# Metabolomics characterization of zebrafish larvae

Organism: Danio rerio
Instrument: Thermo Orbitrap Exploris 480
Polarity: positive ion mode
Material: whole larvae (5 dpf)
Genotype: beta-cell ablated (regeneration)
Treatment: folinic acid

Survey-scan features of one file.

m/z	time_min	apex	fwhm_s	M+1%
340.198	8.00	2.2e5	5	17
119.081	8.00	7.8e4	10	-
202.073	8.01	7.7e4	11	-
81.045	8.03	6.4e5	7	-
130.097	8.03	1.1e5	13	-
158.081	8.03	7.4e4	29	-
305.229	8.04	9.8e4	6	-
284.122	8.05	1.1e5	8	-
104.102	8.06	1.3e5	5	-
640.403	8.06	8.9e4	6	32
295.150	8.08	8.0e4	6	-
385.726	8.09	1.2e5	9	52
306.160	8.09	8.0e4	5	-
260.197	8.11	7.0e5	15	13
268.103	8.11	1.5e5	9	10
230.158	8.11	1.3e5	6	-
81.045	8.12	6.3e5	4	-
116.107	8.12	2.9e5	4	-
241.130	8.13	2.4e5	6	12
110.071	8.14	4.9e5	16	-
104.112	8.14	1.6e5	4	-
276.192	8.14	1.5e5	6	-
100.063	8.15	2.1e5	3	-
148.133	8.15	1.8e5	15	-
540.264	8.15	1.3e5	5	-
289.162	8.15	1.0e5	6	-
522.203	8.17	7.5e4	7	21
85.076	8.18	5.9e5	6	-
104.111	8.18	2.5e5	12	7
104.103	8.18	2.5e5	5	-
261.156	8.18	1.4e5	6	-
156.070	8.18	8.8e4	4	-
104.114	8.18	7.4e4	14	-
278.994	8.19	1.6e5	7	-
290.184	8.19	9.0e4	7	-
246.108	8.20	6.8e5	7	-
269.093	8.20	3.6e5	8	-
249.107	8.20	1.7e5	6	-
245.105	8.20	1.4e5	6	-
261.031	8.20	1.3e5	8	-
237.090	8.20	1.3e5	8	-
310.176	8.20	7.2e4	5	-
85.076	8.22	5.7e5	2	-
245.057	8.23	6.3e5	9	7
116.107	8.23	5.1e5	8	-
222.102	8.23	5.0e5	7	-
239.150	8.23	3.4e5	8	-
198.114	8.23	1.5e5	7	-
199.123	8.23	1.3e5	6	-
276.167	8.23	1.1e5	6	-
182.110	8.23	1.0e5	6	-
238.076	8.23	9.8e4	7	-
135.088	8.23	7.4e4	8	-
239.070	8.23	7.3e4	25	-
82.053	8.25	1.0e5	37	-
182.097	8.25	7.2e4	6	-
242.642	8.26	1.6e5	6	27
248.160	8.26	1.0e5	6	-
484.277	8.26	9.2e4	6	25
267.039	8.26	8.0e4	12	-
290.209	8.28	7.8e4	6	-
116.107	8.29	4.5e5	7	-
88.076	8.31	2.3e5	30	-
120.102	8.33	1.8e5	3	-
90.091	8.33	1.5e5	20	-
262.151	8.34	6.6e5	6	11
178.059	8.34	2.5e5	60	-
708.337	8.34	1.0e5	5	-
202.073	8.34	7.7e4	16	-
118.086	8.35	4.0e5	5	-
428.262	8.35	2.5e5	6	22
234.145	8.35	1.9e5	5	10
401.106	8.35	1.2e5	8	19
118.086	8.40	4.3e5	18	-
134.118	8.40	2.3e5	10	-
129.102	8.40	1.6e5	7	-
275.172	8.40	1.2e5	5	-
85.076	8.41	7.1e5	11	5
100.063	8.41	1.7e5	12	-
101.071	8.43	2.1e5	7	-
246.181	8.43	2.0e5	12	11
276.167	8.49	5.0e5	6	11
202.073	8.50	7.3e4	11	-
121.106	8.51	3.4e5	3	8
176.164	8.51	9.8e4	9	-
81.045	8.53	4.7e5	4	-
104.992	8.53	1.7e5	22	-
177.135	8.53	1.0e5	16	-
242.208	8.56	2.7e5	10	-
246.156	8.58	4.5e5	7	10
142.948	8.58	8.8e4	43	-
139.132	8.61	6.4e5	2	-
164.128	8.61	4.7e5	9	8
248.161	8.62	2.3e5	7	13
262.151	8.64	2.1e5	7	10
232.140	8.65	2.7e5	5	10
289.162	8.69	1.5e5	6	8
218.150	8.69	1.1e5	6	-
275.172	8.70	7.7e4	6	-
85.076	8.71	6.2e5	10	-
137.125	8.71	1.8e5	10	-
121.109	8.72	5.6e5	10	-
138.135	8.72	1.5e5	10	-
161.114	8.75	1.6e5	9	-
244.166	8.75	1.4e5	17	12
234.145	8.75	1.2e5	7	8
77.091	8.75	8.1e4	18	-
100.076	8.80	1.9e5	10	7
117.102	8.81	4.1e5	11	7
87.092	8.82	2.7e5	22	5
128.118	8.86	8.6e4	22	-
160.108	8.88	7.1e4	9	-
130.097	8.90	1.6e5	33	-
118.086	8.91	4.5e5	13	-
103.087	8.91	2.3e5	21	-
101.071	8.91	2.0e5	12	-
106.086	8.91	1.3e5	9	-
194.118	8.91	8.3e4	44	-
75.055	8.92	7.2e4	35	-
200.197	8.94	2.1e5	27	-
246.156	9.00	3.0e5	5	10
218.150	9.00	1.6e5	6	12
158.922	9.01	7.4e4	6	-
196.878	9.02	1.2e5	4	-
202.969	9.02	1.2e5	7	-
192.123	9.02	1.1e5	10	-
78.956	9.02	9.5e4	5	-
160.901	9.04	5.1e5	5	-
122.925	9.04	4.5e5	2	-
162.900	9.04	7.5e4	5	-
156.042	9.05	4.7e5	4	-
120.966	9.05	2.0e5	7	-
274.910	9.06	1.9e5	7	-
300.946	9.06	1.0e5	6	-
174.896	9.07	6.0e5	7	-
194.033	9.07	1.4e5	9	-
330.819	9.07	1.3e5	6	-
274.852	9.07	9.7e4	21	-
250.808	9.07	8.9e4	5	-
176.894	9.07	8.1e4	5	-
454.833	9.07	8.0e4	6	-
96.928	9.09	3.8e5	10	-
180.966	9.10	5.8e5	14	-
136.933	9.10	4.5e5	8	-
276.868	9.10	4.1e5	14	-
278.943	9.10	3.1e5	20	-
231.988	9.10	2.9e5	12	-
358.814	9.10	2.7e5	10	-
206.886	9.10	2.7e5	12	-
192.906	9.10	2.3e5	17	-
408.806	9.10	2.1e5	13	-
224.898	9.10	1.5e5	12	-
96.925	9.10	1.5e5	13	-
278.866	9.10	1.2e5	5	-
532.825	9.10	9.1e4	4	-
312.827	9.10	8.5e4	17	-
554.767	9.10	8.3e4	11	-
348.785	9.10	7.6e4	6	-
310.829	9.12	2.4e5	14	-
498.859	9.12	1.8e5	17	-
376.919	9.12	1.2e5	15	-
419.858	9.12	1.2e5	7	-
80.534	9.12	9.2e4	3	-
329.966	9.12	8.0e4	15	-
81.045	9.13	6.1e5	45	-
136.948	9.13	3.9e5	6	-
177.967	9.13	1.2e5	14	-
130.904	9.13	1.0e5	45	-
598.834	9.13	8.6e4	14	-
100.063	9.14	4.6e5	3	-
196.119	9.14	2.8e5	23	-
140.082	9.14	2.6e5	7	-
100.039	9.14	1.7e5	5	-
72.068	9.14	1.3e5	7	-
111.079	9.14	1.1e5	5	-
742.787	9.14	1.0e5	7	-
83.223	9.14	8.1e4	9	-
861.730	9.14	8.1e4	8	-
650.786	9.14	7.9e4	11	-
816.772	9.14	7.7e4	6	-
694.812	9.14	7.5e4	5	-
696.776	9.15	5.0e5	7	45
417.860	9.15	3.6e5	9	-
708.828	9.15	3.0e5	9	17
432.853	9.15	2.6e5	11	-
711.789	9.15	2.6e5	7	-
420.852	9.15	2.5e5	9	-
83.224	9.15	2.1e5	9	-
744.770	9.15	1.9e5	5	-
236.900	9.15	1.8e5	11	-
690.772	9.15	1.8e5	7	-
488.836	9.15	1.7e5	15	-
765.740	9.15	1.5e5	8	-
528.901	9.15	1.4e5	7	-
413.856	9.15	1.2e5	8	-
716.748	9.15	1.2e5	7	-
836.737	9.15	1.2e5	7	82
506.783	9.15	1.2e5	15	-
373.833	9.15	1.1e5	10	-
332.935	9.15	1.1e5	11	-
687.791	9.15	1.1e5	12	-
792.778	9.15	1.0e5	10	-
841.761	9.15	9.9e4	7	-
885.728	9.15	9.7e4	12	-
784.766	9.15	9.4e4	8	-
808.804	9.15	9.1e4	8	-
702.736	9.15	8.9e4	16	-
599.798	9.15	8.5e4	9	-
321.871	9.15	8.2e4	6	-
696.284	9.15	8.0e4	11	-
891.736	9.15	7.5e4	5	-
306.861	9.16	3.2e5	7	-
121.923	9.16	2.6e5	11	-
305.871	9.16	2.4e5	7	-
707.789	9.16	1.4e5	7	-
111.915	9.16	1.2e5	6	-
125.918	9.16	1.2e5	7	-
736.779	9.16	1.1e5	9	-
317.877	9.16	1.1e5	8	-
307.869	9.16	7.7e4	12	-
114.066	9.17	6.4e5	55	-
402.840	9.17	3.5e5	9	-
786.758	9.17	1.0e5	7	-
801.753	9.17	7.5e4	5	-
598.795	9.18	6.9e5	7	-
766.737	9.18	6.3e5	5	19
826.777	9.18	6.1e5	6	11
374.827	9.18	5.9e5	13	-
486.838	9.18	5.4e5	7	-
862.715	9.18	5.3e5	7	32
500.817	9.18	5.1e5	9	-
518.830	9.18	4.9e5	6	-
322.874	9.18	4.8e5	9	-
616.809	9.18	4.5e5	9	17
568.784	9.18	4.5e5	5	-
334.873	9.18	4.2e5	16	-
315.879	9.18	3.9e5	9	-
221.905	9.18	3.8e5	11	23
652.745	9.18	3.3e5	4	-
600.793	9.18	3.3e5	9	-
319.873	9.18	3.2e5	4	-
794.750	9.18	3.1e5	7	51
695.781	9.18	3.1e5	6	-
234.937	9.18	3.0e5	9	-
609.810	9.18	2.9e5	6	-
745.769	9.18	2.8e5	6	47
750.722	9.18	2.7e5	5	-
848.698	9.18	2.5e5	6	-
689.772	9.18	2.5e5	6	-
584.815	9.18	2.5e5	12	-
502.815	9.18	2.5e5	9	-
746.769	9.18	2.4e5	6	-
812.762	9.18	2.4e5	6	-
654.744	9.18	2.1e5	6	-
752.721	9.18	2.0e5	7	-
586.813	9.18	2.0e5	5	-
787.752	9.18	1.9e5	4	66
596.836	9.18	1.9e5	11	-
807.764	9.18	1.8e5	4	-
688.774	9.18	1.8e5	8	53
177.879	9.18	1.7e5	7	-
80.534	9.18	1.7e5	5	-
570.780	9.18	1.7e5	10	-
842.750	9.18	1.7e5	5	-
835.747	9.18	1.6e5	5	-
334.919	9.18	1.6e5	12	-
334.866	9.18	1.6e5	9	-
850.697	9.18	1.6e5	10	-
805.766	9.18	1.6e5	7	-
647.794	9.18	1.6e5	5	-
697.284	9.18	1.6e5	4	-
138.935	9.18	1.5e5	7	-
611.809	9.18	1.5e5	7	-
844.744	9.18	1.5e5	5	-
791.774	9.18	1.5e5	4	-
793.758	9.18	1.5e5	9	82
843.746	9.18	1.5e5	5	-
670.853	9.18	1.4e5	6	-
737.765	9.18	1.4e5	9	-
404.839	9.18	1.4e5	7	-
221.897	9.18	1.3e5	11	-
709.785	9.18	1.3e5	5	-
866.710	9.18	1.3e5	12	-
446.762	9.18	1.3e5	10	-
511.833	9.18	1.3e5	7	-
859.750	9.18	1.3e5	4	-
743.786	9.18	1.2e5	9	-
662.792	9.18	1.2e5	6	-
604.760	9.18	1.2e5	14	-
693.798	9.18	1.2e5	7	-
646.793	9.18	1.1e5	7	-
572.877	9.18	1.1e5	9	-
235.913	9.18	1.0e5	3	-
766.283	9.18	1.0e5	3	-
860.738	9.18	9.9e4	7	-
815.271	9.18	9.5e4	5	-
760.773	9.18	9.3e4	7	68
884.736	9.18	9.2e4	7	-
474.803	9.18	9.2e4	8	-
686.788	9.18	9.2e4	7	-
767.782	9.18	8.9e4	5	-
80.756	9.18	8.9e4	7	-
280.941	9.18	8.8e4	13	-
500.857	9.18	8.7e4	12	-
735.778	9.18	8.4e4	3	-
748.764	9.18	8.1e4	12	-
83.724	9.18	7.9e4	7	-
781.740	9.18	7.8e4	7	-
752.763	9.18	7.8e4	9	-
282.980	9.18	7.6e4	10	-
91.421	9.18	7.5e4	6	-
717.749	9.18	7.5e4	4	-
886.728	9.18	7.5e4	7	-
238.905	9.18	7.5e4	9	-
595.795	9.18	7.4e4	9	-
795.258	9.18	7.3e4	7	-
132.214	9.18	7.3e4	5	-
180.941	9.18	7.2e4	9	-
684.789	9.18	7.2e4	5	-
738.761	9.19	1.7e5	7	71
456.791	9.19	1.6e5	18	-
670.759	9.19	1.5e5	10	-
388.861	9.19	1.5e5	14	-
806.807	9.19	1.4e5	13	-
892.726	9.19	1.4e5	9	70
786.751	9.19	1.3e5	8	-
294.880	9.19	1.1e5	5	-
785.767	9.19	1.1e5	9	-
376.826	9.19	9.8e4	14	-
474.899	9.19	9.8e4	7	-
410.804	9.19	9.4e4	16	-
239.917	9.19	8.6e4	14	-
890.754	9.19	8.4e4	6	-
664.790	9.19	8.2e4	8	-
508.781	9.19	7.3e4	12	-
180.872	9.22	1.5e5	18	-
236.903	9.22	1.1e5	5	-
136.951	9.22	7.3e4	8	-
112.896	9.22	7.2e4	14	-
179.093	9.24	4.0e5	12	-
197.103	9.24	3.7e5	15	-
178.109	9.24	1.1e5	53	-
86.096	9.24	8.5e4	122	-
79.990	9.25	2.2e5	12	-
458.789	9.25	7.8e4	17	-
85.076	9.26	5.4e5	8	-
278.952	9.26	2.9e5	8	-
392.907	9.26	2.8e5	16	-
400.882	9.26	2.6e5	17	-
214.850	9.26	2.4e5	20	-
74.060	9.26	2.3e5	8	-
376.930	9.26	1.6e5	6	-
415.901	9.26	1.5e5	15	-
532.825	9.26	1.2e5	7	-
75.055	9.26	1.1e5	3	-
360.812	9.26	1.1e5	17	-
758.729	9.26	1.0e5	9	-
182.964	9.26	1.0e5	20	-
176.894	9.26	9.8e4	13	-
402.880	9.26	8.9e4	14	-
472.823	9.26	8.7e4	16	-
348.785	9.26	8.6e4	9	-
309.974	9.26	8.4e4	10	-
152.935	9.26	7.4e4	15	-
100.063	9.27	4.8e5	3	-
99.055	9.27	3.0e5	5	-
140.082	9.27	2.4e5	3	-
72.068	9.27	1.7e5	4	-
117.066	9.27	1.3e5	3	-
163.098	9.27	1.0e5	3	-
85.040	9.27	8.6e4	3	-
83.060	9.27	8.0e4	9	-
99.068	9.27	7.8e4	7	-
111.079	9.30	1.0e5	7	-
630.797	9.30	7.2e4	5	-
294.929	9.31	2.5e5	21	-
250.808	9.31	7.6e4	11	-
530.827	9.32	1.2e5	6	-
250.153	9.35	3.0e5	10	-
356.856	9.38	1.7e5	8	-
454.833	9.38	9.9e4	9	-
302.905	9.39	5.5e5	6	6
274.910	9.39	3.6e5	5	-
276.908	9.39	7.6e4	5	-
260.894	9.39	7.2e4	5	-
212.197	9.40	4.0e5	17	-
496.901	9.40	2.2e5	4	-
384.908	9.40	2.2e5	4	-
438.859	9.40	1.1e5	3	-
482.885	9.40	1.0e5	4	-
594.878	9.40	8.9e4	4	-
211.194	9.40	8.9e4	16	-
298.871	9.40	7.6e4	4	-
398.923	9.41	7.2e5	4	9
204.928	9.41	5.1e5	5	-
258.936	9.41	4.5e5	6	-
78.956	9.41	4.2e5	6	-
156.042	9.41	4.1e5	15	6
340.882	9.41	2.7e5	4	-
196.878	9.41	2.4e5	4	-
